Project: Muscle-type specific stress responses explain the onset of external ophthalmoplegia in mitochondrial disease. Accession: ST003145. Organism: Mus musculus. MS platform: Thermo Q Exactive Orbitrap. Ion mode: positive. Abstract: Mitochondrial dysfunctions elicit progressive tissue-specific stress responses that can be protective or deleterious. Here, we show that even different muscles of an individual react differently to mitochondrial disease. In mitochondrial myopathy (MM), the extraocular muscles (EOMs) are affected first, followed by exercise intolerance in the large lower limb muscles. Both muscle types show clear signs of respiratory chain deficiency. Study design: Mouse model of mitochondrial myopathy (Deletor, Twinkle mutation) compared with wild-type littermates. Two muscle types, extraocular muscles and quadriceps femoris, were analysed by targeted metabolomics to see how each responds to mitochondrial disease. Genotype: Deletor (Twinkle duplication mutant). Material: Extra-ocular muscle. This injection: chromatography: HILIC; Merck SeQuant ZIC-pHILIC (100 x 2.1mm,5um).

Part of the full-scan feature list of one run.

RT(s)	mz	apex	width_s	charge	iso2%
190	111.092	1.1e5	13	-	-
190	137.081	1.1e5	19	-	-
191	166.107	2.6e5	70	-	-
191	139.050	1.3e5	18	-	-
192	118.082	1.9e5	21	-	-
192	164.067	1.5e5	28	-	-
192	67.029	1.1e5	8	-	-
193	139.123	2.2e5	41	-	-
193	343.295	1.8e5	30	-	-
193	64.016	1.4e5	30	-	-
193	284.197	1.1e5	48	-	-
193	213.112	1.0e5	23	-	-
193	192.090	9.1e4	20	-	-
194	139.018	3.7e5	34	-	-
194	134.073	9.1e4	11	-	-
194	227.164	8.9e4	9	-	-
195	234.077	4.7e5	47	-	-
195	112.087	4.3e5	43	-	-
195	58.065	2.9e5	9	-	-
195	59.049	2.1e5	6	-	-
195	227.128	1.2e5	60	-	-
195	247.118	1.1e5	19	-	-
195	322.186	8.1e4	11	-	-
197	250.051	7.1e5	41	-	-
197	242.100	1.2e5	14	-	-
197	279.159	1.2e5	33	-	-
197	315.158	1.0e5	11	-	-
197	355.368	9.9e4	8	-	-
198	224.128	1.1e6	68	-	-
198	255.065	9.9e4	7	-	-
198	229.199	9.8e4	18	-	-
199	228.232	1.1e5	18	-	-
200	192.152	4.7e5	12	-	-
200	100.112	1.2e5	14	-	-
200	118.123	1.0e5	6	-	-
200	115.075	9.4e4	20	-	-
201	192.150	4.7e5	15	-	-
201	123.040	2.9e5	32	-	-
201	194.167	2.0e5	27	-	-
201	245.138	1.2e5	21	-	-
201	210.196	9.4e4	13	-	-
202	391.284	1.6e5	52	-	-
202	195.088	8.3e4	12	-	-
204	256.131	1.8e6	20	-	-
204	208.097	1.3e5	26	-	-
204	172.170	1.2e5	22	-	-
205	212.118	1.7e5	33	-	-
205	166.094	1.2e5	16	-	-
205	132.077	1.1e5	15	-	-
205	192.175	9.2e4	7	-	-
205	168.138	8.9e4	19	-	-
206	716.473	1.1e5	35	-	-
206	215.092	1.1e5	7	-	-
206	161.117	9.2e4	19	-	-
207	257.134	1.8e5	20	-	-
207	331.002	1.8e5	62	-	-
207	402.233	1.6e5	22	-	-
207	56.013	1.4e5	40	-	-
207	408.209	1.3e5	21	-	-
207	278.233	1.1e5	19	-	-
207	301.212	1.1e5	26	-	-
207	275.142	9.8e4	13	-	-
208	59.061	1.4e6	13	-	-
208	184.105	3.4e5	18	-	-
208	131.162	1.7e5	37	-	-
208	420.162	1.7e5	15	-	-
208	211.152	1.3e5	21	-	-
208	157.097	1.2e5	55	-	-
208	361.196	1.1e5	28	-	-
208	175.108	8.4e4	23	-	-
209	248.141	3.0e5	15	-	-
211	279.137	2.3e5	18	-	-
211	214.155	2.1e5	16	-	-
211	123.018	2.0e5	16	-	-
212	56.050	3.7e5	137	-	-
212	261.127	1.1e5	14	-	-
212	211.097	1.1e5	33	-	-
213	210.149	6.8e5	51	-	-
213	346.222	4.6e5	22	-	-
213	201.112	4.5e5	6	-	-
213	149.074	1.4e5	33	-	-
213	115.070	8.4e4	20	-	-
213	147.080	8.1e4	16	-	-
214	208.064	1.3e6	19	-	-
214	217.155	3.7e5	18	-	-
215	58.065	1.9e5	9	-	-
215	255.065	1.7e5	19	-	-
215	274.165	1.3e5	21	-	-
217	347.226	1.2e5	18	-	-
217	275.196	1.1e5	14	-	-
217	214.144	9.5e4	20	-	-
217	335.170	8.9e4	9	-	-
217	123.074	8.7e4	18	-	-
217	454.292	8.1e4	11	-	-
218	151.075	6.9e5	13	-	-
218	329.005	4.5e5	88	-	-
218	200.201	3.3e5	22	-	-
218	176.165	2.6e5	47	-	-
218	257.186	2.1e5	19	-	-
218	239.079	1.9e5	19	-	-
218	209.078	1.5e5	11	-	-
218	181.018	1.4e5	11	-	-
218	179.107	1.3e5	14	-	-
218	83.049	1.2e5	15	-	-
218	120.066	1.1e5	39	-	-
218	280.139	1.1e5	27	-	-
218	353.180	1.0e5	20	-	-
218	136.112	8.9e4	12	-	-
218	105.055	8.7e4	15	-	-
219	169.086	1.7e6	16	1	-
219	204.123	1.6e6	18	-	-
219	303.074	8.9e5	16	1	-
219	97.040	4.3e5	232	-	-
219	207.123	2.7e5	16	-	-
219	224.149	2.6e5	14	-	-
219	219.209	2.2e5	23	-	-
219	149.081	1.4e5	69	-	-
219	180.069	1.4e5	34	-	-
219	83.056	1.3e5	30	-	-
219	265.070	9.3e4	29	-	-
219	267.154	8.9e4	13	-	-
220	123.052	8.6e5	19	-	-
220	218.203	3.6e5	25	-	-
220	212.059	2.2e5	13	-	-
220	219.210	1.5e5	14	-	-
220	163.075	1.3e5	9	-	-
220	334.186	1.1e5	45	-	-
220	381.188	1.0e5	12	-	-
220	209.117	9.5e4	29	-	-
220	251.000	8.1e4	15	-	-
221	123.051	1.3e6	26	-	-
221	90.055	7.3e5	98	-	-
221	123.041	1.6e5	32	-	-
221	114.055	9.4e4	34	-	-
222	187.096	1.4e6	18	1	-
222	81.045	7.1e5	335	-	-
222	378.071	4.1e5	22	-	-
222	258.170	3.1e5	44	-	-
222	361.044	2.0e5	21	-	-
222	205.127	1.8e5	18	-	-
222	225.052	1.6e5	12	-	-
222	153.101	1.2e5	7	-	-
222	191.111	1.0e5	19	-	-
222	270.097	9.6e4	28	-	-
222	152.107	8.7e4	26	-	-
222	205.107	8.6e4	25	-	-
222	328.212	8.5e4	34	-	-
222	118.065	8.3e4	14	-	-
224	197.173	1.2e5	26	-	-
224	145.097	9.7e4	44	-	-
224	251.164	8.7e4	27	-	-
225	123.092	2.7e5	22	-	-
225	213.112	1.0e5	18	-	-
225	245.138	8.1e4	15	-	-
226	187.144	1.1e5	11	-	-
226	178.107	8.5e4	22	-	-
226	277.095	8.1e4	19	-	-
227	123.019	2.4e5	36	-	-
227	67.029	1.3e5	40	-	-
228	419.315	2.1e5	67	-	-
228	149.023	1.7e5	45	-	-
228	57.070	9.4e4	16	-	-
229	123.063	2.8e5	7	-	-
229	78.034	1.2e5	40	-	-
231	123.069	1.7e5	19	-	-
231	195.077	1.4e5	29	-	-
231	159.113	9.3e4	13	-	-
232	243.088	5.1e5	35	-	-
232	327.008	4.6e5	100	-	-
232	202.170	2.9e5	15	-	-
232	225.148	9.4e4	20	-	-
233	196.170	7.7e5	35	-	-
233	123.042	1.6e5	22	-	-
233	371.315	1.5e5	22	-	-
234	82.053	2.0e6	108	-	-
234	261.121	9.0e4	18	-	-
235	202.193	1.2e5	16	-	-
236	442.336	1.2e5	25	-	-
236	208.133	9.4e4	33	-	-
238	245.100	2.1e5	62	-	-
238	136.062	1.8e5	69	-	-
238	222.102	9.2e4	28	-	-
239	123.051	1.0e6	14	-	-
239	118.090	1.0e5	12	-	-
240	239.128	1.1e5	25	-	-
240	222.170	1.0e5	26	-	-
240	267.159	8.8e4	26	-	-
240	191.128	8.5e4	11	-	-
240	149.096	8.5e4	34	-	-
240	249.225	8.1e4	18	-	-
241	82.053	1.7e6	29	-	-
241	277.095	1.2e5	12	-	-
241	189.149	1.0e5	29	-	-
241	272.149	9.3e4	15	-	-
241	449.056	8.9e4	21	-	-
242	96.044	5.1e5	51	-	-
242	204.187	3.9e5	12	-	-
242	131.081	1.6e5	47	-	-
242	249.063	1.6e5	21	-	-
242	227.200	9.2e4	27	-	-
242	230.139	9.1e4	28	-	-
242	125.096	9.1e4	8	-	-
242	115.075	8.8e4	8	-	-
242	165.112	8.4e4	7	-	-
243	70.042	1.8e5	16	-	-
243	199.169	1.2e5	36	-	-
243	123.200	9.8e4	37	-	-
243	164.045	9.3e4	22	-	-
243	184.097	9.0e4	5	-	-
245	104.107	6.3e5	15	-	-
245	244.091	9.8e4	27	-	-
245	180.032	8.4e4	8	-	-
246	149.100	1.6e5	30	-	-
246	180.159	1.0e5	40	-	-
246	400.244	9.6e4	48	-	-
247	146.980	4.9e5	13	-	-
247	149.117	4.3e5	16	-	-
247	193.134	2.6e5	23	-	-
247	85.065	2.5e5	8	-	-
247	73.065	2.0e5	15	-	-
247	127.087	1.0e5	27	-	-
247	212.164	9.7e4	8	-	-
247	124.097	9.5e4	49	-	-
247	316.175	9.3e4	27	-	-
247	187.108	8.9e4	23	-	-
248	244.263	1.0e6	14	-	-
248	144.982	9.2e5	14	-	-
248	146.081	5.7e5	43	-	-
248	248.222	5.2e5	30	-	-
248	318.264	2.5e5	4	-	-
248	213.033	1.8e5	7	-	-
248	201.112	1.5e5	20	-	-
249	239.139	1.5e6	22	-	-
249	62.060	6.4e5	12	-	-
249	190.180	3.8e5	3	-	-
250	239.106	8.9e5	6	-	-
250	146.117	6.3e5	10	-	-
250	184.133	4.1e5	3	-	-
250	140.107	4.0e5	5	-	-
252	210.089	1.5e6	6	-	-
252	233.150	1.3e6	6	-	-
252	215.139	1.3e6	6	-	-
252	402.212	1.2e6	7	-	-
252	260.185	1.2e6	7	-	-
252	240.144	1.1e6	7	-	-
252	173.081	1.1e6	6	-	-
252	531.295	9.9e5	5	-	-
252	161.092	8.6e5	8	-	-
252	548.201	8.0e5	5	-	-
252	263.139	7.2e5	5	-	-
252	235.118	7.0e5	7	-	-
252	217.107	6.9e5	5	-	-
252	295.165	6.4e5	5	-	-
252	124.087	5.5e5	28	-	-
252	58.065	4.9e5	8	-	-
252	182.154	4.8e5	3	-	-
252	223.107	4.6e5	9	-	-
252	310.222	4.4e5	9	-	-
252	196.097	4.3e5	7	-	-
252	137.060	4.2e5	8	-	-
252	127.075	3.4e5	3	-	-
253	186.149	2.2e6	6	-	-
253	124.052	2.0e6	6	-	-
253	253.128	1.9e6	6	-	-
253	57.070	1.5e6	6	-	-
253	186.112	1.4e6	9	-	-
253	201.874	1.0e6	6	-	-
253	155.070	9.4e5	7	-	-
253	344.260	9.4e5	3	-	-
253	439.329	8.8e5	5	-	-
253	136.039	7.8e5	7	-	-
253	58.065	7.7e5	8	-	-
253	128.107	7.7e5	9	-	-
253	164.082	7.4e5	6	-	-
253	253.118	7.4e5	7	-	-
253	80.049	7.3e5	6	-	-
253	202.409	6.2e5	8	-	-
253	154.050	5.2e5	12	-	-
253	319.259	4.9e5	7	-	-
253	171.102	4.7e5	6	-	-
253	144.066	4.5e5	5	-	-
253	84.079	2.6e5	12	-	-
254	123.060	1.9e6	7	-	-
254	440.204	7.9e5	8	-	-
254	184.170	6.5e5	9	-	-
254	136.022	5.9e5	209	-	-
254	269.161	5.8e5	14	-	-
254	256.165	5.0e5	12	-	-
254	201.950	4.9e5	7	-	-
254	86.060	4.4e5	7	-	-
254	59.049	4.1e5	8	-	-
254	79.042	3.6e5	9	-	-
255	148.133	9.2e5	21	-	-
255	198.112	6.0e5	9	-	-
256	139.050	1.8e6	7	-	-
256	121.040	7.0e5	10	-	-
256	163.096	3.8e5	9	-	-
256	298.347	3.3e5	16	-	-
256	84.064	2.7e5	12	-	-
257	116.107	1.0e6	13	-	-
259	316.212	7.9e5	12	-	-
259	171.993	4.3e5	6	-	-
259	124.076	2.9e5	9	-	-
259	375.129	1.8e5	6	-	-
260	260.160	1.2e6	20	-	-
260	124.039	1.1e6	5	-	-
260	147.076	9.7e5	16	-	-
260	176.092	9.6e5	13	-	-
260	297.144	4.0e5	8	-	-
260	101.071	3.1e5	6	-	-
260	304.212	2.9e5	10	-	-
260	141.055	2.4e5	7	-	-
260	131.162	1.3e5	33	-	-
260	182.118	1.2e5	22	-	-
261	159.065	1.0e6	9	-	-
261	59.061	1.0e6	7	-	-
261	166.107	4.4e5	9	-	-
261	170.092	2.8e5	19	-	-
261	97.076	2.8e5	9	-	-
261	277.103	2.6e5	6	-	-
261	125.071	1.3e5	21	-	-
261	290.196	1.3e5	14	-	-
261	99.092	1.2e5	12	-	-
261	73.016	1.2e5	15	-	-
261	135.102	1.0e5	18	-	-
261	123.069	9.9e4	9	-	-
261	119.060	9.6e4	8	-	-
261	123.044	9.4e4	7	-	-
262	199.073	1.6e6	12	-	-
262	207.134	1.1e6	8	-	-
262	157.086	8.1e5	13	-	-
262	126.055	5.7e5	7	-	-
262	136.062	5.2e5	9	-	-
262	183.042	5.1e5	8	-	-
262	172.097	4.1e5	42	-	-
262	167.074	4.1e5	7	-	-
262	168.066	4.0e5	8	-	-
262	208.064	3.5e5	7	-	-
262	174.149	3.2e5	33	-	-
262	123.061	2.9e5	11	-	-
262	168.102	2.8e5	20	-	-
262	345.141	2.6e5	12	-	-
262	160.108	2.6e5	7	-	-
262	73.040	2.5e5	5	-	-
262	187.096	2.4e5	3	-	-
262	294.144	1.8e5	7	-	-
262	421.229	1.6e5	13	-	-
262	318.191	1.6e5	19	-	-
262	123.040	1.4e5	16	-	-
262	176.128	1.3e5	8	-	-
262	143.082	1.2e5	30	-	-
262	185.129	1.2e5	30	-	-
262	234.206	1.0e5	12	-	-
262	146.092	9.6e4	6	-	-
263	169.061	2.1e6	12	1	-
263	142.072	1.7e6	9	-	-
263	130.159	1.2e6	39	-	-
263	106.086	1.0e6	5	-	-
263	139.075	9.0e5	6	-	-
263	149.071	3.6e5	7	-	-
263	170.081	2.5e5	15	-	-
263	221.055	2.1e5	11	-	-
263	137.071	1.9e5	7	-	-
263	188.201	1.9e5	14	-	-
263	123.047	1.8e5	7	-	-
263	150.055	1.7e5	7	-	-
263	227.114	1.4e5	6	-	-
263	361.197	1.4e5	11	-	-
263	152.092	1.4e5	6	-	-
263	203.102	1.1e5	11	-	-
263	214.107	1.1e5	15	-	-
263	165.091	1.1e5	62	-	-
263	247.210	9.5e4	8	-	-
264	85.065	1.3e6	7	-	-
264	155.081	2.7e5	13	-	-
264	114.091	2.6e5	89	-	-
264	131.070	1.5e5	18	-	-
264	302.136	1.3e5	9	-	-
264	160.076	1.2e5	33	-	-
264	210.097	1.0e5	7	-	-
266	138.091	3.3e5	13	-	-
266	200.128	3.0e5	21	-	-
266	277.176	2.4e5	11	-	-
266	234.133	2.3e5	88	-	-
266	313.176	1.5e5	124	-	-
266	207.098	1.5e5	11	-	-
266	138.055	1.3e5	14	-	-
266	56.013	1.3e5	20	-	-
266	237.133	1.1e5	6	-	-
266	199.169	1.0e5	35	-	-
266	195.077	9.8e4	40	-	-
266	187.116	9.7e4	14	-	-
266	196.081	9.5e4	16	-	-
267	166.086	1.9e6	13	1	-
267	144.982	9.9e5	46	-	-
267	139.075	9.2e5	7	-	-
267	275.196	6.5e5	13	1	-
267	187.108	5.1e5	15	-	-
267	146.980	4.2e5	148	-	-
267	338.342	3.7e5	118	1	-
